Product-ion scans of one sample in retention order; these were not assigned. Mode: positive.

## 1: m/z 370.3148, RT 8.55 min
mz = [142.122,143.070,145.096,156.139,187.066,199.033,212.202,236.202,318.720,331.180,332.297,349.333,352.244,368.423];
relInt = [4887,5113,5113,8180,5227,5907,5000,5000,5227,5113,5794,5907,5340,10000];

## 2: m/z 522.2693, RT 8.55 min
mz = [184.050,261.181,265.149,354.286,374.270,404.279,405.285,426.258,427.259,461.259,462.237,463.241,464.234,465.244];
relInt = [1181,651,783,856,807,4302,2001,3326,1482,759,10000,1591,4254,1302];

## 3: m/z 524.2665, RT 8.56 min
mz = [151.074,184.055,238.206,354.275,404.280,405.281,426.259,427.272,462.239,463.243,464.235,465.233,522.260,522.596];
relInt = [680,1046,732,889,1647,784,2615,719,10000,3228,4626,2510,9414,3530];

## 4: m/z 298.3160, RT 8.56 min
mz = [49.005,107.090,159.000,163.122,167.089,173.173,184.887,189.004,201.080,204.170,212.066,228.228,229.121,283.059];
relInt = [6283,8202,6283,5513,6541,4871,5767,5000,6025,5384,5767,10000,5129,5513];

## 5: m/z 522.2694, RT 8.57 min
mz = [117.065,232.193,248.140,303.228,362.105,404.275,426.262,462.236,463.242,464.235,465.242,485.791,490.157,517.771];
relInt = [648,648,684,828,648,1487,1511,10000,1750,1271,1043,648,671,731];

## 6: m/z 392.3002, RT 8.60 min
mz = [111.114,123.116,201.016,226.945,227.047,231.210,241.154,267.173,276.208,291.201,301.670,325.210,348.325,390.321];
relInt = [2553,3914,2447,2772,2391,3260,2609,2500,2500,2553,2881,4944,10000,2609];

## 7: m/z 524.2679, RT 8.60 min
mz = [162.111,267.196,279.180,289.929,308.885,426.265,450.759,462.234,463.239,464.240,491.279,522.255,522.347,522.590];
relInt = [1065,1065,1065,1218,1108,1370,1174,1891,1456,1283,1108,3108,1848,10000];

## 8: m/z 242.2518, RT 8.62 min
mz = [107.969,194.112,201.078,224.231];
relInt = [7790,10000,5586,6027];

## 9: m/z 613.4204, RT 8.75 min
mz = [133.099,171.115,205.155,277.213,279.192,280.196,291.203,321.213,355.195,357.205,565.161,611.348,611.392,611.441];
relInt = [4252,2533,2805,3708,8954,2533,2488,2578,2715,10000,2488,2895,3573,3257];

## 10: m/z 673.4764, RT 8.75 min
mz = [361.234,363.244,379.243,391.170,543.328,545.380,547.365,549.357,627.421,653.436,655.459,656.459,671.448,673.467];
relInt = [2534,3323,1669,1484,2318,1854,2457,1592,1561,1654,2025,1761,10000,7480];

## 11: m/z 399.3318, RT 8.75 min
mz = [141.955,149.094,159.075,173.095,174.100,175.111,191.107,192.108,213.125,227.138,325.206,381.314,382.317,397.306];
relInt = [1781,1803,1737,10000,1973,3884,7892,4550,1995,1867,2403,5513,3003,2189];

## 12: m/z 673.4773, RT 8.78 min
mz = [279.191,345.239,361.233,362.240,363.250,364.248,546.390,547.359,548.368,587.393,588.390,627.422,628.410,671.448];
relInt = [2410,2486,2352,2812,9297,3289,3022,2869,3289,5662,3098,3939,2505,10000];

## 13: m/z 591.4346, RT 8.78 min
mz = [175.112,232.050,279.192,295.194,303.194,313.202,315.186,333.204,335.219,336.222,521.251,551.433,588.391,589.406];
relInt = [545,595,1956,1814,585,1543,605,2519,1704,1200,575,988,705,10000];

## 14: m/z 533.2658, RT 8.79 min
mz = [119.085,471.247,487.241,488.234,489.229,489.270,500.219,501.219,505.257,506.263,515.241,516.248,517.252,531.329];
relInt = [1011,801,1100,1079,1161,801,4103,1498,1400,794,10000,5465,2314,771];

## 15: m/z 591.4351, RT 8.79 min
mz = [279.191,280.194,295.192,296.192,313.199,314.206,331.209,333.200,333.240,334.203,335.214,337.221,551.426,589.404];
relInt = [2522,706,1550,1033,964,887,697,1998,732,620,2385,732,887,10000];

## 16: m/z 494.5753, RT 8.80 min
mz = [139.081,155.108,195.173,238.119,242.284,310.150,322.214,328.207,364.222,370.216,435.344,476.352,491.381,492.547];
relInt = [5974,5852,6219,6587,9148,5974,5974,6219,8781,6587,9393,6709,10000,6587];

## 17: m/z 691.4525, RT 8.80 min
mz = [163.073,205.086,251.120,279.192,289.174,380.296,443.265,503.299,504.299,631.425,675.405,689.247,689.339,689.418];
relInt = [3273,3521,3334,10000,4199,4137,7163,7288,3829,3397,3397,4816,4568,3768];

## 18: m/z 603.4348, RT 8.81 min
mz = [121.102,167.062,279.190,280.175,322.135,329.198,347.222,348.221,350.258,437.252,496.309,532.966,601.369,601.855];
relInt = [1225,1225,4945,1136,1269,1492,4988,2072,1336,1247,1492,1203,10000,1425];

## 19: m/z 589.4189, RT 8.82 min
mz = [155.079,163.073,257.213,279.193,280.197,295.198,307.192,313.205,333.208,335.219,449.371,512.152,551.423,587.401];
relInt = [3774,3839,3707,10000,4105,9930,3907,4569,6155,5564,3774,3707,5165,6952];

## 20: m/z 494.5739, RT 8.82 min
mz = [95.081,134.099,164.109,225.111,226.951,233.070,269.107,356.902,364.224,380.427,423.229,485.843,492.369,492.543];
relInt = [6337,6900,6198,6337,6337,6480,9015,6337,6620,6760,6480,6480,9155,10000];

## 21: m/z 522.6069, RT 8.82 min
mz = [159.117,173.076,187.079,209.108,266.176,271.324,314.279,358.207,362.249,381.196,393.247,418.252,424.167,520.319];
relInt = [7599,5572,6711,5318,5695,5572,5190,5318,5695,5695,5824,5572,5190,10000];

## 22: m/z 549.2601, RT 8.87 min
mz = [421.238,461.201,463.200,476.223,477.219,478.217,478.260,488.215,503.240,504.249,521.254,522.254,534.529,547.353];
relInt = [1748,3556,2069,10000,3614,2361,2011,1894,4052,4546,1894,4811,1894,2302];

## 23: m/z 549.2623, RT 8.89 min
mz = [447.184,448.187,448.243,461.196,462.216,475.209,476.221,477.223,478.266,503.244,504.238,505.251,521.252,522.259];
relInt = [2107,2525,2082,4165,2475,1961,10000,4094,2525,6249,3922,1911,5489,1984];

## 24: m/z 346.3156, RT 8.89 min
mz = [103.053,105.068,106.069,109.114,122.097,149.022,177.108,210.001,213.133,264.089,276.222,284.064,327.199,333.919];
relInt = [2360,10000,2697,2640,7581,2190,3146,2584,2528,2920,2809,2303,2360,2360];

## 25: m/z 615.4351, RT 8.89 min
mz = [137.131,271.174,273.135,279.192,336.284,359.217,360.220,391.272,415.258,567.292,612.320,613.287,613.342,613.380];
relInt = [3076,3430,2781,3608,3430,10000,7334,2840,2840,3135,3076,3194,4911,6565];

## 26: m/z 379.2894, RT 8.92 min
mz = [184.998,185.124,201.017,223.100,224.061,227.146,251.181,269.182,321.279,331.204,339.182,343.338,377.252,377.295];
relInt = [4079,2856,3332,2924,2993,2653,2856,2993,2788,2924,4760,4218,10000,3264];

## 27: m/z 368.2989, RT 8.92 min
mz = [113.961,143.076,158.969,184.888,187.057,219.202,283.868,285.319,305.252,324.325,325.321,339.217,368.294];
relInt = [556,652,715,668,652,620,763,906,588,1987,604,699,10000];

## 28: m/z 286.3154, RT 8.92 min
mz = [127.146,156.196,172.169,173.165,192.185,195.051,207.174,220.220,228.236,230.875,255.164,266.270,268.292,284.293];
relInt = [603,800,739,663,829,724,679,588,634,754,663,739,634,10000];

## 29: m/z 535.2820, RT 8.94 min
mz = [119.093,216.072,247.163,265.968,277.155,360.203,362.260,435.253,436.263,447.220,507.272,515.245,533.256,533.362];
relInt = [4641,4080,5679,4160,4641,4160,4480,4800,6479,9038,5039,6719,10000,5361];

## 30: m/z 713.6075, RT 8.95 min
mz = [211.101,285.111,301.187,313.926,327.226,364.210,368.290,369.292,370.294,387.243,435.286,435.356,697.407,711.437];
relInt = [829,1117,919,1009,991,847,10000,3855,1099,847,847,1153,901,1351];

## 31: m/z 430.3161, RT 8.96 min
mz = [127.117,135.120,144.083,158.968,187.101,189.099,226.950,233.137,291.990,327.141,363.314,380.105,389.189,427.360];
relInt = [2318,2237,2195,2642,2154,2237,10000,2237,2195,2195,2520,2399,3212,3252];

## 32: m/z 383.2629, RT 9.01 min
mz = [105.069,122.094,135.125,151.151,190.125,218.154,229.161,232.171,246.187,260.198,263.235,300.241,332.223,381.304];
relInt = [10000,3694,1719,1911,1974,2293,1688,2325,1719,2421,2421,1688,1880,1784];

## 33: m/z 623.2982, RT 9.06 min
mz = [226.951,307.195,349.208,462.245,463.202,465.215,475.206,490.231,535.271,563.263,564.264,567.260,595.274,621.420];
relInt = [1553,2507,2289,1581,1716,1499,1362,1417,1908,10000,7329,2344,3760,1608];

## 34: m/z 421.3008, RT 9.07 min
mz = [90.975,146.960,165.160,177.105,207.175,216.920,247.169,271.210,281.143,289.216,290.220,343.221,383.336,419.272];
relInt = [5242,5242,5976,5242,6462,5364,6706,5122,6951,5364,5122,9021,5853,10000];

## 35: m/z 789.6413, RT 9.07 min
mz = [243.934,335.058,345.262,382.323,390.334,406.308,407.308,408.313,441.291,467.541,470.174,492.154,666.436,787.434];
relInt = [1025,928,870,1102,1470,10000,3752,1064,1296,967,1025,870,909,1122];

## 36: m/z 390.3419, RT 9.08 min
mz = [166.083,167.041,172.116,177.166,187.820,227.116,325.301,327.224,329.247,334.322,345.142,371.220,372.279,388.246];
relInt = [9477,6671,9477,6316,6490,6845,6671,7897,8426,10000,6490,6490,9477,7194];

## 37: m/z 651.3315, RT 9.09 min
mz = [279.187,296.911,322.071,447.240,459.259,474.230,561.282,562.285,589.278,590.284,591.304,635.287,647.343,649.449];
relInt = [2406,1999,1966,3794,3151,2507,7422,3794,10000,6064,3761,2202,2067,3253];

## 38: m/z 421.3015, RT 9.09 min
mz = [105.067,133.103,146.964,157.090,190.038,205.163,226.945,289.216,328.067,331.182,343.223,384.322,385.728,419.268];
relInt = [5213,6383,6917,5322,5426,6809,7448,8939,5639,5426,10000,5748,6596,9365];

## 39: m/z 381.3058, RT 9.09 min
mz = [105.069,107.080,109.099,122.096,123.096,137.140,180.950,186.100,211.147,243.934,245.236,286.103,379.190,379.311];
relInt = [7155,4413,7944,10000,4609,4609,4509,4804,5099,4413,4804,4609,6472,7944];

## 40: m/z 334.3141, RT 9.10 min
mz = [122.092,123.048,145.098,146.094,167.073,189.091,193.157,204.096,262.713,269.084,295.065,318.218,331.164,332.287];
relInt = [4948,6422,5895,4843,5160,5265,4634,5160,5056,4843,8634,4843,5056,10000];

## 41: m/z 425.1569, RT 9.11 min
mz = [135.115,147.116,150.012,152.849,200.862,201.163,212.135,229.192,271.200,300.313,368.362,415.935,423.149,423.342];
relInt = [801,886,801,784,852,750,801,784,750,971,767,937,4192,10000];

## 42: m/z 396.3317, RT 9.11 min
mz = [111.123,117.071,133.102,142.007,173.136,191.135,199.145,205.198,235.201,240.182,285.215,289.214,381.318,394.210];
relInt = [5697,5324,7195,4484,4204,4204,4860,4671,4391,4484,4298,5417,5047,10000];

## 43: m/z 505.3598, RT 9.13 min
mz = [149.095,205.075,237.107,249.144,268.297,279.189,289.838,377.231,395.353,431.325,441.285,465.358,469.941,503.341];
relInt = [5174,4830,5061,10000,4830,4943,4830,6438,5404,5404,6325,5291,5747,7359];

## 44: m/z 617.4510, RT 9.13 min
mz = [203.090,269.093,271.092,279.192,280.195,334.260,339.198,358.218,361.233,362.239,377.231,614.410,615.197,615.414];
relInt = [2490,2659,2363,4601,3841,2280,2280,2490,9324,3588,3207,10000,2363,3460];

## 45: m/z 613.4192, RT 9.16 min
mz = [133.102,189.165,199.131,207.173,225.184,275.198,279.190,280.203,303.229,321.244,343.225,361.234,362.237,611.431];
relInt = [1086,1086,1354,1609,1542,5361,5283,1113,1448,4839,1595,10000,2078,1636];

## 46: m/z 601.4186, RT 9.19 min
mz = [121.100,128.946,133.021,175.152,222.155,251.138,261.181,332.232,345.201,346.195,372.324,472.346,511.776,599.343];
relInt = [7639,6667,10000,6942,6942,8884,7221,7639,8884,7082,7775,7361,7221,7361];

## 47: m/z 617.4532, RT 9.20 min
mz = [279.194,280.197,322.247,343.223,361.235,362.238,615.422];
relInt = [7212,1136,596,672,10000,2831,892];

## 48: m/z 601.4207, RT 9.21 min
mz = [107.086,129.066,129.097,189.159,213.131,219.053,282.219,299.196,345.207,346.196,373.238,511.821,583.446,599.404];
relInt = [5725,4852,4852,4756,5435,4951,5241,7185,10000,5340,5241,5145,5145,6988];

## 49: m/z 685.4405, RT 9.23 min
mz = [163.112,181.058,279.195,317.158,324.255,361.232,362.238,372.016,372.317,617.438,618.441,619.449,682.402,683.435];
relInt = [467,477,1429,457,555,2676,1547,467,564,10000,6050,691,632,3005];

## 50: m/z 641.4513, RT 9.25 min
mz = [105.071,211.179,251.743,258.191,306.220,321.241,322.243,360.207,385.230,519.244,622.277,638.406,639.296,639.403];
relInt = [1373,1301,1156,1181,1278,2483,1784,1373,4795,1253,1470,2144,1663,10000];

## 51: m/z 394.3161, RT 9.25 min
mz = [122.922,135.111,152.962,172.137,205.058,225.156,285.084,324.225,349.190,376.316,378.318,379.345,392.249,392.312];
relInt = [9634,7782,6482,9447,8148,10000,7595,7225,7961,7782,7225,6669,9634,7782];

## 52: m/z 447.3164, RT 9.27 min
mz = [98.026,169.124,210.113,245.161,301.200,363.234,369.333,385.279,404.339,412.213,431.354,444.309,445.170,445.329];
relInt = [4080,4398,4398,3759,4240,4319,3598,3759,3759,4080,3598,10000,3998,4479];

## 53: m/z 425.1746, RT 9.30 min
mz = [105.071,138.128,149.973,163.157,197.133,217.194,220.932,239.149,268.963,293.700,317.271,385.227,406.274,423.261];
relInt = [6212,4350,2919,4038,3354,2733,3106,3229,2796,2796,3106,10000,2981,3354];

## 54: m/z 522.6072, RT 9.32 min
mz = [107.047,121.104,170.114,181.055,233.146,266.131,270.310,275.206,479.262,503.296,509.400,519.353,519.398,520.584];
relInt = [6577,7103,7368,7368,6842,6712,6842,6842,10000,8023,7632,8288,9079,9739];

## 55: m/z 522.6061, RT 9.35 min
mz = [149.093,164.028,171.944,203.096,255.070,270.316,294.940,360.910,425.353,463.210,466.961,481.272,519.380,520.202];
relInt = [9282,9282,9823,10000,8210,8210,9282,8210,7855,8927,8927,8032,9105,7677];

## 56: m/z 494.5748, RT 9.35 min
mz = [163.140,217.106,226.944,275.196,288.912,307.011,414.269,427.358,463.278,463.784,467.813,491.528,492.332,492.543];
relInt = [5000,5191,4423,4327,4518,4518,4518,4904,10000,4423,4805,4518,5478,7114];

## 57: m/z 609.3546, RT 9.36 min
mz = [131.086,321.239,418.253,421.239,435.263,476.260,493.295,507.280,522.298,545.412,553.274,580.301,581.313,582.315];
relInt = [1695,2293,1728,2890,2293,2425,1728,2458,7009,2458,2193,3288,10000,3689];

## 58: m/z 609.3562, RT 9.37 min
mz = [226.950,421.237,422.244,476.249,493.255,507.276,508.278,522.296,523.298,535.315,537.310,581.309,582.314,607.379];
relInt = [2312,5174,2167,5810,4249,4941,2312,10000,5233,2717,2197,6965,3353,2485];

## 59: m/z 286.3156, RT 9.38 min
mz = [52.054,189.161,229.158,284.292];
relInt = [8242,10000,7893,6488];

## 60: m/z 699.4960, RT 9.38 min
mz = [127.070,220.933,226.947,226.982,245.024,288.924,377.237,430.926,437.236,494.135,649.503,675.392,697.398,697.472];
relInt = [4521,5045,9563,4870,4348,7046,7307,7999,5306,4697,5391,4609,4870,10000];

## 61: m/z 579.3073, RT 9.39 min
mz = [156.112,208.177,257.191,275.202,303.232,321.239,322.245,407.214,431.202,449.266,461.219,463.205,561.283,562.286];
relInt = [3240,3797,4246,3183,4526,4190,3967,4526,3408,6143,3574,3687,10000,4190];

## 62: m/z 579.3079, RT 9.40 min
mz = [255.111,277.086,321.239,322.241,461.228,462.240,474.231,523.349,533.251,535.280,551.270,561.280,562.287,564.262];
relInt = [2478,2703,3423,2792,4775,5452,3469,2388,2927,2703,7029,10000,2612,3155];

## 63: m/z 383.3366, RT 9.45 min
mz = [141.069,159.116,173.128,183.119,199.148,213.162,217.191,231.176,239.173,253.190,363.301,365.320,366.326,367.329];
relInt = [1671,2668,2181,2228,3109,1926,1879,1856,1834,1834,1671,10000,2738,1995];

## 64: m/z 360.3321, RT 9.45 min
mz = [103.053,105.069,122.092,136.068,158.964,226.953,260.049,274.152,301.139,305.160,316.269,320.256,328.270,358.302];
relInt = [2628,10000,3501,2919,3210,4816,2845,3795,2773,3065,2845,3065,3501,2991];

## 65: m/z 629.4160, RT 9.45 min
mz = [91.057,185.143,268.053,271.076,329.215,356.188,357.075,373.202,424.902,440.275,590.342,627.263,627.387,627.457];
relInt = [7036,6048,7162,6048,6668,6542,6048,8767,10000,7407,5925,6048,7162,7162];

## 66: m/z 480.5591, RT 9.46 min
mz = [178.124,233.189,289.680,343.708,366.324,399.337,407.271,428.309,436.298,439.228,439.316,440.320,441.320,457.332];
relInt = [754,785,911,832,989,879,816,754,989,832,10000,2998,2245,1648];

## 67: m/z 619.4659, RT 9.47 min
mz = [158.965,279.193,280.200,345.238,361.235,362.236,363.249,364.254,617.357,617.439];
relInt = [225,1554,211,320,336,251,2176,296,251,10000];

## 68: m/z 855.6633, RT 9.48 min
mz = [226.956,367.679,375.213,414.845,435.366,437.319,439.318,440.317,441.307,442.257,466.538,494.562,570.768,652.470];
relInt = [1055,1055,1016,1035,977,1309,10000,1992,1387,1035,1523,1016,1250,1016];

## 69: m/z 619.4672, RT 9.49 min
mz = [263.159,279.192,280.192,325.263,343.225,361.232,362.240,363.249,364.254,617.438];
relInt = [220,1815,529,251,214,798,280,2191,598,10000];

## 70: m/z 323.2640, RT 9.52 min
mz = [113.100,166.133,167.142,199.128,207.118,211.930,223.035,237.129,259.199,263.123,277.213,280.246,285.281,315.113];
relInt = [5776,4888,5000,5889,5000,5000,5225,6777,7998,6221,10000,6001,9668,5669];

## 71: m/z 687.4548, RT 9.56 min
mz = [272.181,279.192,332.293,363.248,365.259,382.307,617.439,619.454,620.453,621.450,683.433,684.441,685.441,687.450];
relInt = [834,1445,1133,3086,969,1296,1848,10000,4084,1385,894,2325,1759,1610];

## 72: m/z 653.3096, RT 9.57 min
mz = [226.953,422.246,465.227,503.243,504.247,522.287,549.284,550.287,566.286,567.295,575.265,593.275,607.290,651.291];
relInt = [4235,3665,3665,3416,4948,3345,4555,5161,10000,4413,4484,7827,3487,3487];

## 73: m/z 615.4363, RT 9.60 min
mz = [159.115,167.114,185.132,189.167,279.189,323.263,324.255,359.217,361.230,363.248,612.235,612.428,613.342,613.407];
relInt = [2745,3056,6164,2850,7199,4248,4197,3263,10000,5648,2694,2954,10000,3679];

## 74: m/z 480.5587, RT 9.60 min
mz = [111.115,144.076,147.039,157.081,250.201,257.306,374.719,421.307,423.332,439.369,441.336,442.341,478.308,478.349];
relInt = [3448,4054,4054,3448,3967,5948,3535,3622,3535,3880,6897,3535,10000,3880];

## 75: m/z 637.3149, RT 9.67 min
mz = [362.929,459.211,473.227,503.243,514.234,531.238,549.286,559.268,560.270,587.262,588.269,589.271,619.293,620.299];
relInt = [2538,1782,2689,2084,1698,2387,4570,10000,7596,4673,2470,1883,3830,1915];

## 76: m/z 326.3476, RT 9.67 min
mz = [102.093,144.138,158.152,172.163,215.026,219.199,256.262,256.904,257.267,261.141,266.102,283.162,286.318,319.114];
relInt = [2067,1202,889,1082,1538,1009,10000,985,1466,1130,889,1106,1924,1082];

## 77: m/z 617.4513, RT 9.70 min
mz = [123.084,257.124,279.195,280.186,291.196,337.234,361.241,362.245,363.248,431.206,462.370,560.058,615.327,615.420];
relInt = [831,783,2093,719,1102,735,943,894,1102,815,815,719,1135,10000];

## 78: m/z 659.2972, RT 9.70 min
mz = [91.063,271.078,275.151,291.210,328.356,462.854,561.276,599.257,600.253,627.266,628.258,642.283,657.363,657.479];
relInt = [3796,6974,4572,3720,3875,4494,3720,6355,8290,7053,6974,6046,10000,5503];

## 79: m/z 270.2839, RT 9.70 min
mz = [97.102,124.115,126.132,132.986,143.821,154.183,158.965,204.961,209.209,212.144,231.175,233.888,252.258,268.120];
relInt = [6981,7738,9813,9252,8495,9439,9813,8682,10000,8682,7738,7360,7551,7925];

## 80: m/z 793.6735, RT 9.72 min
mz = [226.950,326.339,389.255,393.227,408.322,409.321,409.402,410.329,466.533,467.536,468.535,469.292,649.619,709.446];
relInt = [608,391,342,328,10000,2318,349,377,4805,2605,629,719,356,335];

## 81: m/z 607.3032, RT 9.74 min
mz = [191.178,387.035,459.217,460.230,461.226,462.232,473.225,491.248,505.223,520.233,547.266,548.270,579.293,605.423];
relInt = [1455,1387,1614,3911,2295,1704,1637,1795,1819,1409,10000,4180,1955,3023];

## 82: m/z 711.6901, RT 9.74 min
mz = [122.095,190.118,282.124,326.341,327.345,347.296,382.309,383.312,384.303,385.240,386.340,387.341,388.342,574.408];
relInt = [516,620,556,9692,2683,580,540,524,540,1096,10000,2781,524,508];

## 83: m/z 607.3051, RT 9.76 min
mz = [95.085,123.115,153.090,158.967,173.076,177.106,326.335,505.222,505.265,547.269,548.273,576.274,605.349,605.420];
relInt = [4335,4264,4055,4685,3914,3776,5244,4193,4544,10000,5733,5244,4193,8599];

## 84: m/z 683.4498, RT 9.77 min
mz = [131.081,274.064,288.050,295.194,301.181,334.215,354.271,359.294,361.334,412.215,619.422,680.391,680.452,681.451];
relInt = [5827,5701,6079,5827,5701,5701,5701,6332,6205,5953,6079,7346,10000,8486];

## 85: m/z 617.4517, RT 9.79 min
mz = [119.089,129.070,145.103,205.078,218.923,279.199,341.217,343.225,361.234,363.250,598.432,614.349,615.342,615.419];
relInt = [1296,1529,1296,1296,1296,2357,1399,2694,1632,3420,1529,1969,1839,10000];

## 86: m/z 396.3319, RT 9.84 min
mz = [156.144,157.099,169.102,261.228,270.234,329.240,337.182,343.243,346.225,352.355,353.359,379.330,393.206,394.216];
relInt = [2539,3962,2995,2844,2946,4164,2844,2995,2590,10000,5383,2793,2995,5434];

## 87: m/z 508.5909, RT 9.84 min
mz = [155.071,220.938,240.904,257.296,287.141,306.896,307.265,316.800,342.182,348.306,351.201,434.012,437.226,499.347];
relInt = [10000,9230,9615,8460,8267,9230,8845,8267,8267,8845,8460,8652,8267,9230];

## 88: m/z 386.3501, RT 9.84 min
mz = [89.057,105.070,155.042,167.111,177.116,198.124,245.068,283.172,348.317,349.324,356.304,367.324,384.207,384.268];
relInt = [4800,10000,6303,4301,4702,4001,4001,5200,4101,4101,4101,4001,4401,5000];

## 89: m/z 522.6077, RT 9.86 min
mz = [184.889,200.155,247.172,270.320,289.162,374.877,429.984,453.328,489.712,519.341,520.344,520.411,520.581,520.842];
relInt = [5459,3375,3375,3497,3559,2823,2944,3007,3497,2883,3497,2823,10000,2883];

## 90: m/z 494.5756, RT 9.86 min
mz = [158.982,189.168,212.037,225.216,226.948,271.322,349.161,349.187,410.233,435.224,437.240,453.332,492.303,492.552];
relInt = [3008,3217,3496,3078,7554,3777,3777,3148,3426,3708,3287,7833,5106,10000];

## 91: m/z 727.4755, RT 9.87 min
mz = [97.026,182.900,184.889,184.916,226.951,352.350,354.362,374.341,375.347,376.344,380.921,385.221,522.888,725.447];
relInt = [681,608,693,657,1252,1107,608,10000,5269,888,620,657,572,742];

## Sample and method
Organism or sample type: Cyanobacteria
Acquired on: maXis
Preparation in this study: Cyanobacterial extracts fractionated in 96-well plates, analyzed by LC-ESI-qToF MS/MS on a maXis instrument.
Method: LC-ESI-qToF MS/MS, maXis
Title: Cyanobacteria
